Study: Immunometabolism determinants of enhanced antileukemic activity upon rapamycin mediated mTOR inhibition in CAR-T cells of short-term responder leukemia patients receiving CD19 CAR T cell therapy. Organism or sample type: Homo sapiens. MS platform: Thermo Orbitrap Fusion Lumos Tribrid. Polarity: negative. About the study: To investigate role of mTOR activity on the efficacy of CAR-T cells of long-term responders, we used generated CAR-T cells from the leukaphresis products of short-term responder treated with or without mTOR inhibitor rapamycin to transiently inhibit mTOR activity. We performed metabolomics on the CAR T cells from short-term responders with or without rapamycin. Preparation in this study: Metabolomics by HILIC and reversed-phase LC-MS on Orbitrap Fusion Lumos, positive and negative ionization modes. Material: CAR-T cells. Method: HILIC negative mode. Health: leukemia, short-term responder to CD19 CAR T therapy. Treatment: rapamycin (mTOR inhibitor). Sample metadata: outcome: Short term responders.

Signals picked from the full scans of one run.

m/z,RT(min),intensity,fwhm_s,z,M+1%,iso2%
296.9815,1.56,1.2e5,14,-,-,-
242.9947,1.56,1.1e5,5,-,-,-
213.1860,1.56,9.0e4,16,-,-,-
171.1391,1.56,7.4e4,12,-,-,-
139.0150,1.56,7.1e4,20,-,-,-
118.9182,1.56,6.4e4,16,-,-,-
381.3739,1.56,5.3e4,20,-,-,-
80.9169,1.56,5.3e4,3,-,-,-
150.0019,1.56,4.8e4,26,-,-,-
208.9843,1.56,4.6e4,63,-,-,-
269.2486,1.57,4.7e5,15,1,20,-
379.2520,1.57,3.4e5,13,1,23,-
265.1478,1.57,3.3e5,17,-,-,-
311.2956,1.57,2.9e5,16,1,24,-
248.9733,1.57,2.6e5,95,-,-,-
351.2206,1.57,2.3e5,8,-,-,-
241.2174,1.57,2.2e5,16,-,-,-
228.9808,1.57,1.7e5,158,-,-,-
127.0401,1.57,1.6e5,4,-,-,-
211.1339,1.57,1.3e5,8,-,-,-
166.9937,1.57,1.2e5,66,-,-,-
297.2798,1.57,1.0e5,17,-,-,-
143.1078,1.57,8.5e4,12,-,-,-
282.2522,1.57,7.9e4,17,-,-,-
129.0921,1.57,7.8e4,5,-,-,-
207.1390,1.57,7.6e4,21,-,-,-
83.0503,1.57,7.6e4,9,-,-,-
253.2174,1.57,7.4e4,22,-,-,-
143.0351,1.57,7.0e4,19,-,-,-
100.9260,1.57,6.6e4,20,-,-,-
355.2854,1.57,6.3e4,8,-,-,-
317.1606,1.57,6.2e4,14,-,-,-
275.1656,1.57,6.0e4,8,-,-,-
341.2334,1.57,6.0e4,6,-,-,-
185.1547,1.57,5.9e4,13,-,-,-
278.9873,1.57,5.7e4,52,-,-,-
302.0098,1.57,5.6e4,21,-,-,-
353.3425,1.57,5.4e4,15,-,-,-
274.1813,1.57,4.8e4,15,-,-,-
411.3483,1.57,4.8e4,5,-,-,-
126.0561,1.57,4.6e4,21,-,-,-
227.9732,1.58,3.0e5,354,-,-,-
235.1214,1.58,2.9e5,18,1,12,-
193.1598,1.58,2.8e5,3,-,-,-
249.1860,1.58,2.7e5,3,-,-,-
352.2130,1.58,2.5e5,18,1,35,-
292.1917,1.58,1.8e5,16,-,-,-
269.1759,1.58,1.8e5,8,-,-,-
132.9918,1.58,1.7e5,36,-,-,-
99.0452,1.58,1.5e5,19,-,-,-
199.1704,1.58,1.2e5,7,-,-,-
346.2600,1.58,1.1e5,11,-,-,-
234.1500,1.58,9.7e4,2,-,-,-
291.1600,1.58,9.3e4,2,-,-,-
225.1497,1.58,8.8e4,12,-,-,-
339.3269,1.58,8.7e4,17,-,-,-
151.0401,1.58,8.1e4,119,-,-,-
337.3114,1.58,8.0e4,18,-,-,-
193.0870,1.58,7.9e4,10,-,-,-
71.9998,1.58,7.3e4,196,-,-,-
235.1009,1.58,7.2e4,6,-,-,-
297.2070,1.58,7.2e4,10,-,-,-
237.1497,1.58,7.2e4,10,-,-,-
185.9624,1.58,6.6e4,33,-,-,-
260.9967,1.58,5.3e4,389,-,-,-
297.1705,1.58,5.3e4,7,-,-,-
285.1709,1.58,5.3e4,13,-,-,-
166.0443,1.58,5.2e4,19,-,-,-
234.1581,1.58,5.2e4,32,-,-,-
278.1762,1.58,5.1e4,19,-,-,-
267.2329,1.58,5.0e4,3,-,-,-
239.0924,1.58,5.0e4,10,-,-,-
215.0512,1.58,4.8e4,18,-,-,-
139.0765,1.58,4.6e4,8,-,-,-
308.1868,1.58,4.5e4,9,-,-,-
141.0921,1.58,4.2e4,5,-,-,-
299.0263,1.59,3.7e5,4,1,21,14
311.2228,1.59,2.7e5,5,-,-,-
241.1446,1.59,2.6e5,5,-,-,-
310.2024,1.59,2.3e5,4,-,-,-
114.9493,1.59,2.1e5,14,-,-,-
112.9897,1.59,1.7e5,18,-,-,-
786.5092,1.59,1.2e5,10,1,44,-
179.0714,1.59,1.2e5,18,-,-,-
97.0659,1.59,1.2e5,15,-,-,-
201.1133,1.59,1.1e5,4,-,-,-
203.9731,1.59,1.1e5,31,-,-,-
738.5090,1.59,1.0e5,32,1,56,-
295.1549,1.59,9.5e4,4,-,-,-
74.9908,1.59,9.0e4,21,-,-,-
355.1951,1.59,9.0e4,8,-,-,-
146.0248,1.59,8.6e4,15,-,-,-
790.5392,1.59,8.3e4,14,1,73,-
221.0820,1.59,8.0e4,3,-,-,-
369.3011,1.59,7.9e4,9,-,-,-
271.1551,1.59,7.4e4,8,-,-,-
299.1865,1.59,7.4e4,9,-,-,-
223.1340,1.59,7.3e4,22,-,-,-
489.2132,1.59,6.8e4,9,-,-,-
247.1704,1.59,6.7e4,5,-,-,-
325.2021,1.59,6.4e4,8,-,-,-
225.1133,1.59,6.1e4,9,-,-,-
111.0453,1.59,5.2e4,19,-,-,-
301.2021,1.59,5.0e4,6,-,-,-
299.0439,1.59,5.0e4,25,-,-,-
265.1810,1.59,5.0e4,9,-,-,-
325.2385,1.59,4.6e4,4,-,-,-
243.1965,1.60,4.4e5,3,1,15,-
313.2385,1.60,2.6e5,6,-,-,-
290.1761,1.60,2.5e5,6,1,21,-
115.0765,1.60,2.4e5,5,-,-,-
98.0248,1.60,2.2e5,21,-,-,-
155.0714,1.60,1.5e5,12,-,-,-
283.1012,1.60,1.3e5,7,-,-,-
764.5242,1.60,1.2e5,12,1,46,-
197.1183,1.60,1.0e5,4,-,-,-
241.1082,1.60,1.0e5,16,-,-,-
788.5239,1.60,9.9e4,27,1,52,-
319.2307,1.60,8.7e4,11,-,-,-
279.1609,1.60,8.3e4,6,-,-,-
762.5086,1.60,7.6e4,9,-,-,-
288.0292,1.60,7.6e4,26,-,-,-
249.1165,1.60,7.3e4,6,-,-,-
321.1739,1.60,6.5e4,6,-,-,-
149.0244,1.60,6.4e4,9,-,-,-
375.1792,1.60,6.1e4,5,-,-,-
177.0921,1.60,5.5e4,10,-,-,-
112.0405,1.60,5.4e4,13,-,-,-
281.0597,1.60,5.4e4,3,-,-,-
383.3167,1.60,5.2e4,3,-,-,-
339.1271,1.60,4.5e4,8,-,-,-
291.9886,1.61,2.6e5,6,-,-,-
291.1998,1.61,2.4e5,5,-,-,-
227.1289,1.61,1.9e5,6,-,-,-
191.1078,1.61,1.3e5,23,-,-,-
712.4928,1.61,7.6e4,9,-,-,-
268.0893,1.61,6.5e4,2,-,-,-
192.1156,1.61,6.2e4,3,-,-,-
333.1557,1.61,5.3e4,9,-,-,-
168.0302,1.61,4.6e4,17,-,-,-
110.9759,1.62,4.8e5,4,-,-,-
229.1809,1.62,3.2e5,4,-,-,-
341.1793,1.62,3.1e5,5,1,23,-
220.1469,1.62,3.0e5,5,-,-,-
269.0853,1.62,1.9e5,5,-,-,-
305.2156,1.62,1.4e5,8,-,-,-
206.1550,1.62,1.3e5,27,-,-,-
341.2697,1.62,1.1e5,8,-,-,-
407.1690,1.62,1.1e5,3,-,-,-
226.1086,1.62,8.1e4,5,-,-,-
269.0489,1.62,7.7e4,6,-,-,-
165.0557,1.62,6.3e4,24,-,-,-
378.1534,1.62,6.0e4,5,-,-,-
249.0800,1.62,5.5e4,6,-,-,-
100.0041,1.62,5.1e4,148,-,-,-
153.0922,1.62,4.2e4,6,-,-,-
207.0121,1.63,4.0e5,4,-,-,-
180.0337,1.63,2.5e5,4,-,-,-
255.0697,1.63,2.0e5,4,-,-,-
313.1480,1.63,1.9e5,4,-,-,-
255.0334,1.63,1.3e5,5,-,-,-
160.9115,1.63,1.3e5,41,-,-,-
270.1711,1.63,1.2e5,3,-,-,-
327.2541,1.63,1.0e5,7,-,-,-
227.0394,1.63,7.7e4,6,-,-,-
355.1586,1.63,5.3e4,4,-,-,-
315.1449,1.63,5.1e4,16,-,-,-
285.1346,1.63,4.8e4,8,-,-,-
281.1760,1.63,4.7e4,5,-,-,-
341.1429,1.63,4.7e4,6,-,-,-
183.1390,1.63,4.6e4,4,-,-,-
215.1652,1.64,2.9e5,4,-,-,-
273.1272,1.64,2.4e5,5,2,26,-
653.3024,1.64,2.1e5,3,1,40,-
285.2073,1.64,1.8e5,5,-,-,-
213.1132,1.64,1.6e5,4,-,-,-
71.0138,1.64,1.1e5,6,-,-,-
122.9758,1.64,8.7e4,3,-,-,-
299.2227,1.64,8.1e4,7,-,-,-
355.1876,1.64,7.2e4,11,-,-,-
372.1665,1.64,6.3e4,5,-,-,-
207.0696,1.64,5.9e4,3,-,-,-
255.1238,1.64,5.7e4,11,-,-,-
181.0256,1.64,4.7e4,9,-,-,-
225.7959,1.64,4.5e4,4,-,-,-
253.1446,1.65,5.0e5,4,1,17,-
167.0201,1.65,3.6e5,3,-,-,-
315.2541,1.65,3.3e5,3,1,18,-
171.0122,1.65,3.1e5,3,-,-,-
209.1546,1.65,3.1e5,4,1,18,-
129.0194,1.65,2.7e5,11,-,-,-
201.1496,1.65,2.5e5,3,-,-,-
149.0608,1.65,1.4e5,8,-,-,-
271.1916,1.65,1.4e5,5,-,-,-
112.9901,1.65,1.3e5,24,-,-,-
287.2229,1.65,1.2e5,6,-,-,-
166.0986,1.65,1.0e5,3,-,-,-
273.1708,1.65,5.9e4,6,-,-,-
235.1704,1.65,4.9e4,2,-,-,-
112.9932,1.65,4.3e4,13,-,-,-
359.2440,1.66,8.0e4,3,-,-,-
445.1869,1.66,6.5e4,2,-,-,-
335.2229,1.66,4.5e4,3,-,-,-
116.9334,1.66,4.1e4,4,-,-,-
133.9917,1.66,4.1e4,2,-,-,-
186.9058,1.67,1.1e5,9,-,-,-
317.1969,1.67,4.7e4,2,-,-,-
183.1027,1.68,1.8e5,12,-,-,-
116.0099,1.68,1.5e5,7,-,-,-
270.2075,1.68,1.3e5,3,-,-,-
345.2283,1.68,1.2e5,4,-,-,-
226.0073,1.69,6.5e4,2,-,-,-
227.0046,1.69,5.3e4,3,-,-,-
225.0077,1.70,4.5e5,3,-,-,-
306.0139,1.70,6.7e4,3,-,-,-
248.9582,1.70,4.4e4,10,-,-,-
187.1340,1.71,1.3e5,11,-,-,-
293.9432,1.71,6.1e4,7,-,-,-
124.9840,1.72,1.5e5,9,-,-,-
162.9399,1.72,7.9e4,9,-,-,-
159.8868,1.72,6.7e4,11,-,-,-
134.8947,1.73,4.8e5,10,-,-,-
243.8993,1.73,1.2e5,10,-,-,-
112.9810,1.73,7.1e4,5,-,-,-
197.0429,1.73,6.8e4,11,-,-,-
231.9436,1.73,6.2e4,7,-,-,-
372.9719,1.74,1.2e5,14,1,18,-
162.9138,1.74,7.9e4,11,-,-,-
245.8948,1.74,5.4e4,9,-,-,-
143.9915,1.75,2.4e5,14,-,-,-
331.2128,1.75,1.1e5,5,1,24,-
201.9060,1.75,1.0e5,10,-,-,-
256.1918,1.75,6.1e4,6,-,-,-
249.0322,1.76,1.0e5,6,-,-,-
165.0864,1.76,1.0e5,6,-,-,-
244.9759,1.76,1.0e5,14,-,-,-
288.9763,1.76,9.1e4,126,-,-,-
88.0670,1.76,7.0e4,5,-,-,-
243.9167,1.76,5.2e4,13,-,-,-
182.0459,1.76,4.2e4,7,-,-,-
371.0599,1.78,1.4e5,7,-,-,-
485.0002,1.79,8.2e4,23,-,-,-
114.9206,1.79,4.8e4,7,-,-,-
119.9470,1.79,8.8e4,11,-,-,-
510.3289,1.79,6.8e4,4,-,-,-
773.5346,1.79,5.5e4,5,1,69,-
447.3332,1.80,9.6e4,4,-,-,-
317.1970,1.81,1.8e5,6,1,19,-
242.9947,1.81,9.0e4,20,-,-,-
507.3540,1.81,5.2e4,3,-,-,-
211.0976,1.83,1.6e5,12,-,-,-
169.0870,1.83,1.5e5,16,-,-,-
285.2437,1.83,5.4e4,12,-,-,-
277.1446,1.84,3.0e5,7,1,15,-
345.1556,1.84,7.2e4,7,-,-,-
289.1656,1.85,4.8e4,7,-,-,-
257.9473,1.86,9.4e4,215,-,-,-
324.1798,1.86,7.5e4,5,-,-,-
745.5601,1.86,6.3e4,57,-,-,-
700.5297,1.86,5.6e4,79,-,-,-
217.1081,1.86,5.5e4,83,-,-,-
311.2230,1.86,4.7e4,68,-,-,-
185.0819,1.87,1.8e5,13,-,-,-
429.3378,1.87,5.3e4,6,-,-,-
264.1586,1.87,5.1e4,3,-,-,-
283.2828,1.87,4.4e4,18,-,-,-
263.9498,1.89,3.8e5,153,-,-,-
191.0198,1.89,1.8e5,164,-,-,-
232.9247,1.89,1.5e5,77,-,-,-
375.1790,1.89,7.2e4,79,-,-,-
716.5246,1.89,6.7e4,62,-,-,-
427.3221,1.89,5.9e4,6,-,-,-
325.1664,1.89,5.5e4,217,-,-,-
393.2778,1.89,5.0e4,12,-,-,-
270.2156,1.89,4.8e4,13,-,-,-
305.9868,1.89,4.6e4,94,-,-,-
288.9805,1.89,4.6e4,56,-,-,-
197.0819,1.89,4.4e4,55,-,-,-
329.2335,1.89,4.3e4,22,-,-,-
241.9964,1.90,2.1e5,21,-,-,-
288.0092,1.90,1.7e5,12,-,-,-
215.1652,1.90,9.3e4,9,-,-,-
130.9573,1.90,5.5e4,64,-,-,-
419.0519,1.90,4.5e4,3,-,-,-
303.1813,1.91,2.3e5,7,1,17,-
160.9358,1.91,1.5e5,61,-,-,-
271.9630,1.91,1.1e5,138,-,-,-
379.2521,1.92,1.0e5,86,-,-,-
341.2698,1.92,8.9e4,11,-,-,-
187.0612,1.92,5.1e4,175,-,-,-
213.0768,1.92,4.9e4,87,-,-,-
126.9359,1.92,4.1e4,3,-,-,-
265.9469,1.93,1.3e5,88,-,-,-
116.9724,1.93,7.3e4,81,-,-,-
203.1111,1.93,5.9e4,5,-,-,-
257.1031,1.93,4.5e4,29,-,-,-
303.1448,1.94,4.2e4,3,-,-,-
269.1312,1.95,8.7e4,6,-,-,-
328.1682,1.95,5.8e4,150,-,-,-
78.9591,1.95,5.5e4,132,-,-,-
213.0227,1.95,4.9e4,9,-,-,-
171.0775,1.96,1.5e5,195,-,-,-
369.9974,1.96,8.0e4,65,-,-,-
116.9325,1.96,7.9e4,17,-,-,-
337.2363,1.96,6.8e4,88,-,-,-
173.0042,1.97,7.0e4,71,-,-,-
225.1133,1.97,5.0e4,53,-,-,-
207.0510,1.97,4.7e4,25,-,-,-
125.9000,1.97,4.4e4,22,-,-,-
125.0608,1.97,4.1e4,19,-,-,-
225.7959,1.98,4.4e4,7,-,-,-
214.0792,1.98,9.9e4,7,-,-,-
361.0569,1.98,6.8e4,6,-,-,-
221.8005,1.98,6.1e4,7,-,-,-
241.0722,1.98,4.9e4,27,-,-,-
263.9399,1.99,4.0e5,201,-,-,-
131.0727,1.99,1.3e5,6,-,-,-
744.5560,1.99,1.1e5,38,-,-,-
96.9697,1.99,1.1e5,134,-,-,-
87.0830,1.99,5.6e4,6,-,-,-
114.0656,2.00,1.7e5,7,-,-,-
341.9661,2.00,1.3e5,127,-,-,-
114.9206,2.00,4.8e4,10,-,-,-
126.0560,2.00,4.5e4,78,-,-,-
115.0260,2.01,7.9e4,86,-,-,-
269.1394,2.02,6.9e4,25,-,-,-
288.9886,2.04,1.6e5,5,-,-,-
112.9899,2.05,1.4e5,13,-,-,-
163.0612,2.05,9.7e4,13,-,-,-
289.1655,2.06,2.1e5,8,-,-,-
335.1084,2.06,8.5e4,9,-,-,-
112.9807,2.07,7.9e4,6,-,-,-
88.0151,2.07,7.3e4,48,-,-,-
180.0416,2.08,5.1e4,88,-,-,-
116.9238,2.09,6.5e4,8,-,-,-
263.0231,2.09,4.8e4,9,-,-,-
333.1112,2.10,2.2e5,12,-,-,-
256.9611,2.10,8.7e4,76,-,-,-
135.0759,2.10,5.3e4,7,-,-,-
111.0088,2.10,5.2e4,218,-,-,-
271.1915,2.11,1.5e5,15,-,-,-
116.9334,2.11,8.9e4,12,-,-,-
287.9696,2.11,7.6e4,9,-,-,-
121.9719,2.11,4.8e4,17,-,-,-
131.0350,2.12,8.2e4,28,-,-,-
114.9206,2.12,4.8e4,10,-,-,-
357.1557,2.14,4.8e5,9,1,19,-
217.0539,2.14,1.5e5,9,-,-,-
172.0979,2.14,4.4e4,113,-,-,-
144.0666,2.15,8.3e4,61,-,-,-
264.9508,2.15,4.6e4,81,-,-,-
365.2674,2.16,1.1e5,91,-,-,-
133.9918,2.17,2.5e5,10,-,-,-
112.9899,2.17,1.2e5,12,-,-,-
166.0510,2.17,1.1e5,10,-,-,-
116.9330,2.17,1.0e5,12,-,-,-
94.9950,2.17,5.3e4,51,-,-,-
225.7959,2.17,4.4e4,6,-,-,-
131.0345,2.18,6.7e4,3,-,-,-
80.9652,2.18,5.9e4,13,-,-,-
288.0292,2.20,4.2e4,10,-,-,-
144.9918,2.21,4.3e4,15,-,-,-
94.9807,2.22,4.4e5,11,-,-,-
758.5796,2.22,2.9e5,5,1,47,17
734.5354,2.22,1.1e5,5,1,41,39
131.0349,2.22,8.6e4,7,-,-,-
112.9810,2.22,8.1e4,4,-,-,-
116.9248,2.22,6.8e4,5,-,-,-
158.9312,2.22,6.1e4,25,-,-,-
698.5586,2.22,2.0e5,5,1,46,-
196.9944,2.22,1.5e5,196,-,-,-
221.0819,2.23,2.2e5,8,-,-,-
116.9237,2.23,6.5e4,7,-,-,-
97.0408,2.23,4.1e4,24,-,-,-
214.1448,2.24,2.3e5,9,-,-,-
291.1239,2.24,5.3e4,11,-,-,-
171.0663,2.25,1.3e5,25,-,-,-
287.9697,2.25,7.9e4,12,-,-,-
257.1759,2.27,1.8e5,18,-,-,-
447.1346,2.27,1.4e5,59,-,-,-
112.9991,2.27,9.4e4,21,-,-,-
116.9334,2.27,9.2e4,5,-,-,-
264.9402,2.27,7.1e4,72,-,-,-
127.0765,2.27,6.6e4,20,-,-,-
125.0356,2.27,5.2e4,6,-,-,-
114.9206,2.27,5.1e4,10,-,-,-
182.9979,2.27,4.3e4,16,-,-,-
275.1500,2.28,1.9e5,10,-,-,-
329.1525,2.28,6.7e4,85,-,-,-
145.0506,2.29,1.3e5,27,-,-,-
116.9338,2.29,9.0e4,5,-,-,-
120.0203,2.29,5.1e4,86,-,-,-
288.9887,2.30,1.4e5,2,-,-,-
136.9912,2.33,1.3e5,144,-,-,-
285.8880,2.33,1.2e5,130,-,-,-
109.0408,2.36,4.6e4,78,-,-,-
88.0040,2.37,6.4e4,140,-,-,-
180.0577,2.38,7.0e4,48,-,-,-
114.9206,2.38,4.7e4,13,-,-,-
121.0139,2.38,4.4e4,206,-,-,-
